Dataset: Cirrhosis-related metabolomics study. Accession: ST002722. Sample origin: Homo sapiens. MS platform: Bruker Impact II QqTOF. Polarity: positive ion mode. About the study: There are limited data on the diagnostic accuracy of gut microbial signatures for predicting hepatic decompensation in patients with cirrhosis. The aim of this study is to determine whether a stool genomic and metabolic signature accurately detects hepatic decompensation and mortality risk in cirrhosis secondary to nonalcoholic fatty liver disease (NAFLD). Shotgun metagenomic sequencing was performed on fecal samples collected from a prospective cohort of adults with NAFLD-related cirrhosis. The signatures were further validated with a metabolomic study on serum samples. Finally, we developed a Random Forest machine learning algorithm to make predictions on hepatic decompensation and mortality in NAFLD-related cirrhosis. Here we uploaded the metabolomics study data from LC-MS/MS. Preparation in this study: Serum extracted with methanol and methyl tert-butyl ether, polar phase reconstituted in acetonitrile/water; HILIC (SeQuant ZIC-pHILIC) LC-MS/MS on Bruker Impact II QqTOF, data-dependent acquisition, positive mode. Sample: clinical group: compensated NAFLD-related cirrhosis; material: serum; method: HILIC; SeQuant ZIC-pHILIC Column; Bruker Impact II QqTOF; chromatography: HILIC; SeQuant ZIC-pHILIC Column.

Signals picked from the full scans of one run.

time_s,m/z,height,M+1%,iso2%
34,682.499,5.2e2,-,-
36,255.239,5.3e2,-,-
38,166.103,5.5e2,-,-
38,348.318,4.2e2,-,-
39,168.078,6.0e2,-,-
40,420.341,6.3e2,-,-
40,146.086,6.1e2,-,-
40,163.139,5.7e2,-,-
40,426.222,4.9e2,-,-
40,137.075,4.0e2,-,-
41,119.091,7.1e2,-,-
41,297.248,6.6e2,-,-
41,181.078,4.9e2,-,-
41,371.324,4.8e2,-,-
42,128.075,6.9e2,-,-
42,159.071,6.6e2,-,-
42,433.253,6.5e2,-,-
44,296.122,5.4e2,-,-
44,419.325,7.0e2,-,-
44,199.175,6.7e2,-,-
44,115.076,6.6e2,-,-
44,314.154,4.3e2,-,-
45,73.069,5.7e2,-,-
45,128.087,6.6e2,-,-
47,344.234,7.0e2,-,-
47,528.281,4.5e2,-,-
47,347.204,7.6e2,-,-
47,348.319,5.6e2,-,-
49,240.059,8.3e2,-,-
49,682.492,4.5e2,-,-
49,115.092,3.7e2,-,-
52,246.212,7.3e2,-,-
52,388.261,5.1e2,-,-
52,340.042,4.9e2,-,-
52,621.401,4.7e2,-,-
53,141.117,7.5e2,-,-
53,153.071,5.9e2,-,-
53,403.102,6.5e2,-,-
55,199.175,6.7e2,-,-
56,171.108,8.4e2,-,-
